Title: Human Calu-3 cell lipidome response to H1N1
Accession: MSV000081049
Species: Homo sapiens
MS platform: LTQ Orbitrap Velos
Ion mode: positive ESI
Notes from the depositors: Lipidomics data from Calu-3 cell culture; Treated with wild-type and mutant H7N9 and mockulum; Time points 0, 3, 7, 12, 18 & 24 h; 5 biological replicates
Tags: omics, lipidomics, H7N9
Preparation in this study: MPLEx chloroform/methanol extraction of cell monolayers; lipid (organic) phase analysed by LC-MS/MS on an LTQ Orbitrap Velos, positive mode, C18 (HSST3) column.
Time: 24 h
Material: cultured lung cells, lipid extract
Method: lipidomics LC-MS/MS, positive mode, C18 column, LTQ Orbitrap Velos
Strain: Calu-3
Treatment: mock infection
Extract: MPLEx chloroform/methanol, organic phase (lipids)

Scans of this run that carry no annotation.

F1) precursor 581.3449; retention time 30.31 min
104.106: 3 | 113.930: 2 | 129.938: 2 | 147.114: 6 | 171.054: 2 | 184.070: 26 | 185.074: 4 | 239.043: 8 | 242.111: 2 | 337.019: 38 | 393.080: 54 | 436.019: 3 | 469.110: 24 | 489.748: 2 | 508.002: 2 | 509.269: 4 | 525.172: 100 | 526.181: 4 | 528.831: 2

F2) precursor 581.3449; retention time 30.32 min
184.109: 7 | 340.090: 2 | 469.195: 3 | 496.341: 4 | 505.539: 2 | 507.360: 2 | 509.409: 4 | 519.358: 4 | 520.608: 4 | 521.405: 4 | 522.294: 2 | 523.420: 6 | 525.222: 100 | 526.240: 19 | 535.895: 2 | 545.406: 3 | 549.269: 2 | 562.760: 8 | 563.385: 22 | 564.323: 6 | 565.114: 3 | 572.709: 4

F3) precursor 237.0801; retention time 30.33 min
116.967: 76 | 134.977: 10 | 152.987: 3 | 195.033: 100 | 227.922: 2 | 237.080: 7

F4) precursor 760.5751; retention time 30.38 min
184.001: 100 | 184.911: 4 | 281.064: 6 | 282.061: 6 | 283.034: 8 | 429.078: 7 | 431.114: 8 | 468.223: 5 | 504.114: 6 | 505.272: 8 | 525.360: 7 | 547.399: 6 | 575.585: 12 | 606.631: 6 | 619.560: 5 | 630.713: 4 | 631.373: 9 | 675.215: 6 | 687.463: 6 | 700.446: 4 | 742.498: 22 | 743.453: 19

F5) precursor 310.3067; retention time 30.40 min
123.141: 2 | 135.000: 3 | 141.145: 3 | 142.132: 5 | 149.157: 4 | 150.053: 3 | 175.102: 2 | 179.175: 4 | 184.139: 3 | 195.177: 4 | 198.162: 4 | 212.154: 3 | 226.128: 8 | 250.006: 10 | 254.307: 7 | 266.085: 3 | 274.186: 3 | 275.224: 44 | 292.262: 14 | 293.229: 100 | 294.126: 5 | 295.131: 3

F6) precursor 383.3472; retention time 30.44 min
109.043: 100 | 125.097: 1 | 127.012: 70 | 139.182: 1 | 155.126: 2 | 171.104: 2 | 193.049: 1 | 219.071: 1 | 225.039: 2 | 235.190: 2 | 239.178: 5 | 251.061: 1 | 269.245: 2 | 297.722: 2 | 323.112: 5 | 327.203: 7 | 338.990: 2 | 341.088: 4 | 346.962: 3 | 364.109: 2 | 365.277: 90 | 366.067: 8

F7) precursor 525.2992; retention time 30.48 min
91.053: 9 | 92.056: 5 | 104.106: 14 | 105.109: 3 | 117.068: 100 | 118.072: 61 | 119.075: 9 | 129.068: 2 | 167.141: 2 | 184.071: 11 | 185.075: 2 | 194.100: 3 | 222.131: 2 | 239.043: 10 | 337.019: 5 | 351.370: 1 | 355.921: 3 | 369.694: 1 | 410.930: 1 | 413.049: 4 | 465.269: 1 | 469.111: 35

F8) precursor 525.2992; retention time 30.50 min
116.977: 8 | 118.021: 6 | 192.984: 5 | 193.989: 6 | 195.070: 3 | 221.039: 6 | 222.037: 7 | 223.106: 4 | 299.140: 3 | 310.099: 7 | 311.146: 7 | 325.123: 10 | 326.142: 30 | 327.206: 27 | 401.267: 11 | 402.181: 51 | 403.172: 100 | 446.275: 2 | 447.202: 3 | 469.164: 9 | 507.335: 12 | 508.419: 6

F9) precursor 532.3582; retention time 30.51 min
104.106: 8 | 120.965: 13 | 128.952: 2 | 133.085: 3 | 145.997: 3 | 157.029: 2 | 189.874: 2 | 191.140: 6 | 195.000: 11 | 213.123: 6 | 277.213: 2 | 369.332: 40 | 375.172: 3 | 409.324: 4 | 471.278: 22 | 473.293: 24 | 489.289: 100

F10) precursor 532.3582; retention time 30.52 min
253.140: 2 | 397.226: 3 | 399.274: 4 | 413.365: 3 | 417.224: 5 | 419.036: 2 | 447.133: 4 | 450.234: 4 | 471.308: 100 | 472.290: 14 | 473.248: 21 | 474.211: 5 | 475.259: 3 | 487.355: 5 | 488.024: 2 | 489.343: 92 | 490.555: 8 | 496.288: 2 | 497.280: 3 | 514.350: 36 | 515.345: 48 | 524.067: 7

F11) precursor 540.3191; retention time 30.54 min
201.065: 12 | 281.060: 6 | 284.209: 5 | 311.289: 4 | 327.224: 18 | 350.098: 4 | 353.327: 6 | 446.270: 7 | 455.162: 8 | 479.532: 7 | 480.213: 6 | 482.370: 11 | 483.314: 6 | 488.019: 5 | 504.369: 6 | 505.346: 6 | 506.243: 4 | 507.126: 7 | 522.473: 73 | 523.387: 100 | 531.828: 24 | 532.510: 13

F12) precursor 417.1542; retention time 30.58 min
91.053: 1 | 117.008: 1 | 133.100: 1 | 147.019: 1 | 147.115: 12 | 159.079: 1 | 161.130: 1 | 165.029: 1 | 174.146: 3 | 189.161: 2 | 210.989: 1 | 215.080: 1 | 215.140: 3 | 223.049: 5 | 228.999: 19 | 279.111: 4 | 283.259: 2 | 305.029: 3 | 361.092: 10 | 361.152: 1 | 417.153: 100

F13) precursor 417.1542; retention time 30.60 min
159.080: 6 | 165.146: 6 | 193.076: 6 | 215.123: 10 | 223.028: 18 | 225.180: 3 | 228.995: 12 | 249.155: 4 | 279.067: 49 | 280.252: 6 | 297.237: 8 | 305.039: 29 | 335.224: 32 | 357.011: 7 | 361.102: 100 | 362.250: 5 | 381.275: 6 | 389.432: 4 | 398.164: 5 | 399.300: 39 | 400.306: 5 | 408.349: 3

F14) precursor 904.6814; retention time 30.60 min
97.100: 8 | 102.987: 2 | 105.127: 2 | 111.115: 7 | 117.089: 19 | 128.172: 2 | 131.069: 6 | 133.084: 100 | 134.846: 2 | 175.095: 4 | 177.110: 24 | 178.785: 2 | 184.071: 12 | 211.767: 2 | 269.754: 2 | 308.953: 2 | 368.653: 2 | 417.274: 3 | 445.209: 2 | 659.367: 2 | 699.266: 2 | 832.812: 3

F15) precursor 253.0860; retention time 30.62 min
95.084: 18 | 97.100: 9 | 98.983: 6 | 108.925: 100 | 109.100: 14 | 116.966: 74 | 121.100: 7 | 123.115: 8 | 126.935: 8 | 132.961: 29 | 137.094: 5 | 138.991: 11 | 140.989: 6 | 150.954: 18 | 168.981: 86 | 193.000: 13 | 195.033: 35 | 196.166: 8 | 229.920: 76 | 235.161: 6 | 235.201: 9 | 239.915: 15

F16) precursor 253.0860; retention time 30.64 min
105.046: 2 | 127.106: 3 | 133.123: 3 | 135.141: 3 | 137.049: 4 | 139.148: 3 | 151.147: 2 | 165.191: 2 | 169.044: 5 | 174.951: 4 | 177.017: 3 | 179.184: 3 | 189.206: 3 | 193.019: 26 | 195.026: 100 | 197.108: 3 | 207.211: 8 | 211.001: 59 | 217.217: 10 | 225.240: 3 | 235.160: 76 | 236.072: 8

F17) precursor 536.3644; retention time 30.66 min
95.085: 1 | 104.106: 5 | 117.068: 4 | 147.063: 1 | 149.043: 18 | 155.008: 4 | 167.053: 3 | 198.050: 1 | 216.060: 2 | 221.081: 3 | 223.060: 3 | 239.092: 2 | 281.047: 27 | 299.057: 32 | 321.311: 3 | 341.013: 4 | 344.972: 4 | 359.024: 4 | 364.353: 7 | 395.346: 100 | 415.031: 21 | 503.101: 3

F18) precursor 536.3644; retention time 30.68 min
281.017: 3 | 395.337: 40 | 416.227: 1 | 475.349: 4 | 503.083: 8 | 518.378: 100 | 519.172: 18 | 520.251: 2

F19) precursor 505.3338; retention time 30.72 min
193.024: 7 | 221.109: 8 | 229.257: 6 | 237.175: 12 | 371.285: 5 | 379.248: 5 | 419.866: 11 | 421.068: 15 | 423.474: 12 | 427.320: 6 | 430.427: 5 | 431.314: 5 | 445.239: 24 | 446.763: 16 | 447.532: 19 | 459.449: 11 | 462.366: 17 | 487.403: 100 | 488.299: 67 | 489.090: 31 | 496.834: 56 | 497.480: 6

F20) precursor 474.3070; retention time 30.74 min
306.121: 10 | 325.306: 39 | 361.152: 1 | 362.183: 100 | 418.246: 34 | 474.307: 4

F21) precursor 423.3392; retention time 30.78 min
154.966: 6 | 217.131: 6 | 225.162: 5 | 266.145: 8 | 267.236: 5 | 283.135: 7 | 297.148: 6 | 319.129: 6 | 338.031: 11 | 363.076: 20 | 364.185: 5 | 364.872: 6 | 367.416: 16 | 379.365: 10 | 382.122: 12 | 383.203: 6 | 387.294: 17 | 388.458: 7 | 405.361: 100 | 406.413: 28 | 414.799: 24 | 415.417: 11

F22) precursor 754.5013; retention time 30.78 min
135.079: 3 | 146.980: 3 | 170.053: 5 | 184.070: 18 | 191.139: 4 | 192.144: 2 | 213.122: 8 | 214.125: 4 | 219.171: 23 | 220.175: 4 | 317.178: 7 | 318.100: 3 | 531.257: 3 | 532.268: 3 | 535.340: 3 | 562.243: 36 | 563.247: 100 | 564.250: 37 | 565.255: 3 | 653.291: 6 | 654.294: 3 | 695.336: 4

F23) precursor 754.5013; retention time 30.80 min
219.267: 13 | 530.324: 13 | 531.376: 43 | 532.313: 25 | 535.345: 35 | 536.327: 21 | 548.369: 13 | 562.344: 10 | 563.323: 100 | 564.274: 44 | 565.235: 15 | 613.666: 18 | 656.740: 10 | 695.531: 37 | 696.583: 42 | 698.614: 10 | 710.360: 15 | 711.310: 59 | 719.584: 13 | 722.289: 9 | 736.566: 60 | 737.575: 30

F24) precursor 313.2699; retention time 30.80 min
95.084: 21 | 111.042: 14 | 123.115: 10 | 129.053: 10 | 183.099: 11 | 239.232: 12 | 255.885: 24 | 256.260: 52 | 257.261: 20 | 313.270: 100

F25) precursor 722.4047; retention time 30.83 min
184.071: 2 | 191.140: 2 | 213.122: 20 | 532.270: 49 | 722.404: 100

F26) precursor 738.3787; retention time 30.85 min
184.070: 1 | 213.122: 1 | 215.099: 1 | 229.096: 4 | 504.201: 1 | 505.207: 1 | 532.224: 1 | 532.293: 1 | 533.238: 2 | 545.241: 1 | 546.246: 2 | 548.243: 10 | 694.335: 9 | 695.339: 25 | 722.395: 1 | 738.377: 100

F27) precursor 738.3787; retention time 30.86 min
482.370: 1 | 496.347: 1 | 531.437: 1 | 532.323: 2 | 545.331: 4 | 546.360: 2 | 548.236: 78 | 549.155: 3 | 550.408: 1 | 565.420: 1 | 653.094: 2 | 680.373: 3 | 681.266: 5 | 682.384: 1 | 694.323: 100 | 695.335: 87 | 696.356: 2 | 718.465: 1 | 719.509: 2 | 720.454: 3 | 721.441: 2 | 722.566: 1

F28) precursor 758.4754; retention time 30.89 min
183.988: 100 | 221.026: 12 | 281.012: 59 | 281.974: 17 | 341.120: 13 | 355.094: 15 | 429.109: 42 | 430.021: 9 | 503.090: 59 | 607.755: 8 | 652.830: 9 | 654.478: 8 | 672.862: 8 | 695.534: 13 | 697.129: 11 | 698.520: 15 | 700.530: 24 | 701.444: 12 | 706.865: 12 | 726.595: 8 | 740.534: 59 | 741.609: 36

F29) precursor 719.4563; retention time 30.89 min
133.082: 1 | 135.079: 9 | 149.094: 3 | 163.147: 2 | 184.071: 100 | 185.074: 8 | 191.140: 67 | 192.144: 47 | 193.147: 10 | 282.102: 2 | 329.396: 1 | 382.166: 2 | 500.261: 2 | 501.266: 1 | 558.095: 1 | 658.120: 1 | 669.690: 1

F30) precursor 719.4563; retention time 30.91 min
184.046: 5 | 191.031: 3 | 192.131: 3 | 193.174: 1 | 500.304: 1 | 501.363: 1 | 509.553: 1 | 510.302: 1 | 533.018: 4 | 534.352: 5 | 589.262: 1 | 590.336: 1 | 645.460: 8 | 646.427: 24 | 656.026: 1 | 664.393: 1 | 700.800: 3 | 701.815: 22 | 702.472: 100
